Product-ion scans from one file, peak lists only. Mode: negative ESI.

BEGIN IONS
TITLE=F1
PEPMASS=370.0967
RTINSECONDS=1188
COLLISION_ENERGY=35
168.102 4
290.139 100
291.143 9
END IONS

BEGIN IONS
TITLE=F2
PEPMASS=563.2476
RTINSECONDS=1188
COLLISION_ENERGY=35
473.215 2
501.210 5
503.226 46
504.229 9
521.236 19
522.240 4
531.221 2
533.236 100
534.239 21
END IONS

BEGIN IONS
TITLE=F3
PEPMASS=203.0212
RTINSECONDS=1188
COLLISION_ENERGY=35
79.965 24
80.973 18
123.057 100
124.060 4
END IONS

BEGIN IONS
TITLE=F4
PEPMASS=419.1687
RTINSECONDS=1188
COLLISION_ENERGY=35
153.028 4
155.008 11
197.022 100
198.026 5
375.174 14
376.178 2
393.187 3
END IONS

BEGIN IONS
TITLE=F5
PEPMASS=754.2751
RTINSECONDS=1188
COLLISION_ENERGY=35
212.002 100
541.265 79
542.268 61
543.272 72
544.274 32
593.335 29
640.249 26
679.159 67
708.168 68
709.169 31
END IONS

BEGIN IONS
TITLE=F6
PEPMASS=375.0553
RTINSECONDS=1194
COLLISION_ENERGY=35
113.032 10
187.022 100
199.150 19
210.094 9
267.054 24
286.066 9
295.108 20
332.077 10
346.163 45
357.186 17
END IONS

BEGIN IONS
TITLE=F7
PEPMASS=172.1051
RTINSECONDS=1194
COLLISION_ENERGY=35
111.081 2
156.012 100
157.045 76
END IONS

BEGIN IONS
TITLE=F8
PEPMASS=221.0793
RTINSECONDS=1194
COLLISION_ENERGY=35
153.053 2
177.090 2
177.128 3
193.085 2
195.100 100
196.103 6
END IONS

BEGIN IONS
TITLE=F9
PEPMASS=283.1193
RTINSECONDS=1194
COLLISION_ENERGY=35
239.074 100
240.060 3
240.072 3
265.065 2
END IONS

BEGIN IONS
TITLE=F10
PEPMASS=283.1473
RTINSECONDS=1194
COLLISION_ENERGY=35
239.113 100
240.071 3
240.148 3
END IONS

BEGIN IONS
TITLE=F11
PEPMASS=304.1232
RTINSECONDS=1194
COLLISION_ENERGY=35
106.980 26
107.050 9
113.024 12
124.007 100
196.885 41
196.946 27
223.061 10
224.064 8
261.087 19
304.122 32
END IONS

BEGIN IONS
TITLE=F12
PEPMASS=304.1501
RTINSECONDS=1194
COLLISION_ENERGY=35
106.989 24
113.033 22
124.017 100
175.039 13
196.901 48
196.963 30
224.084 11
225.096 11
261.111 27
304.149 39
END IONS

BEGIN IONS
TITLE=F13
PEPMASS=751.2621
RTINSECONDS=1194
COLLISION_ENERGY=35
541.264 100
542.268 19
END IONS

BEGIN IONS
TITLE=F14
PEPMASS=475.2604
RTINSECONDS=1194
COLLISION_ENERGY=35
175.038 9
187.021 15
299.211 43
395.023 100
396.026 19
413.254 10
415.233 7
428.977 16
439.046 15
457.247 37
END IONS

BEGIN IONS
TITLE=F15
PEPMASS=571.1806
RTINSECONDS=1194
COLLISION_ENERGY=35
495.260 2
503.192 100
504.195 21
END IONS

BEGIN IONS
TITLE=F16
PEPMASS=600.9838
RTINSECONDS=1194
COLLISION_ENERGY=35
412.959 16
520.972 100
521.924 20
END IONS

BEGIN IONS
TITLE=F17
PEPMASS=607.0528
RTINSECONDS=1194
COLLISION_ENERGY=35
187.020 6
385.053 3
397.036 100
398.039 13
END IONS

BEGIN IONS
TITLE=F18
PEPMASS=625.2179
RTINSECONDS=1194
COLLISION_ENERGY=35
448.161 3
449.165 2
512.149 2
549.204 2
565.198 4
579.215 4
595.207 100
596.210 21
597.222 10
END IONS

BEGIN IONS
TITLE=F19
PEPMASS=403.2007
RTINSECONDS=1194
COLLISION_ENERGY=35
113.037 21
165.146 39
175.043 56
193.055 100
226.140 14
227.152 84
345.190 17
357.159 15
384.249 13
385.188 26
END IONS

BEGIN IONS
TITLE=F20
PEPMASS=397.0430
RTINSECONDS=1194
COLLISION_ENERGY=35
187.030 100
END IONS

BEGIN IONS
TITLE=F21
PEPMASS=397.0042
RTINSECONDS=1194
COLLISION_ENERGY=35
186.982 100
187.885 7
END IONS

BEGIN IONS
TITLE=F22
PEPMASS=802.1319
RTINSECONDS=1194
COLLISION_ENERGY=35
266.963 23
375.021 96
376.024 8
392.047 100
393.050 9
580.061 28
592.162 6
593.038 5
614.151 7
693.121 12
END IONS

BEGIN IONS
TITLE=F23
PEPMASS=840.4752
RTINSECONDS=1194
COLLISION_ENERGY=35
525.269 5
541.265 100
542.268 17
551.285 11
552.289 2
581.296 7
640.369 5
684.359 3
END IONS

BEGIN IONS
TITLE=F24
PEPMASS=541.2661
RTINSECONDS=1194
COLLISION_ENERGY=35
335.222 18
423.238 8
449.254 19
481.244 34
482.247 6
493.244 13
511.254 76
512.258 15
523.254 100
524.258 19
END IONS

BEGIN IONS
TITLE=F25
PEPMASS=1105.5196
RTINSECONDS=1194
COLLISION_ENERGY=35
501.210 5
503.225 20
521.236 6
531.220 6
533.236 100
534.239 15
541.264 84
542.268 14
545.236 11
563.246 25
END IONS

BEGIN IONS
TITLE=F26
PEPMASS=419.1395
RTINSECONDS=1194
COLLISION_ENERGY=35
113.037 42
175.043 100
228.066 13
229.074 40
237.085 39
243.091 87
243.185 12
244.094 13
325.104 18
401.127 41
END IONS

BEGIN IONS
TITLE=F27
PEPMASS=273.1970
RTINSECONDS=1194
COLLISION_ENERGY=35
111.092 23
115.051 25
129.068 29
129.104 40
145.064 33
155.122 26
175.166 28
193.069 21
193.178 48
255.184 100
END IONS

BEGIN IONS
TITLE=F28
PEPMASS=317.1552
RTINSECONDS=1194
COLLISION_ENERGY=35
95.024 10
113.036 100
114.039 4
120.094 4
131.048 3
141.106 13
175.042 49
187.025 16
193.054 82
194.058 4
END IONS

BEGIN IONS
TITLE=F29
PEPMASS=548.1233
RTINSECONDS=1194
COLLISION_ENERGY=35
354.065 100
355.068 12
370.060 11
371.243 3
479.228 3
488.102 35
489.105 7
506.112 16
507.115 3
END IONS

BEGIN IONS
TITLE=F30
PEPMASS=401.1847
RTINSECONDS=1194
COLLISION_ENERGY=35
113.036 34
175.043 75
181.142 8
193.055 11
225.136 100
225.172 6
226.139 11
333.204 22
371.189 15
383.244 8
END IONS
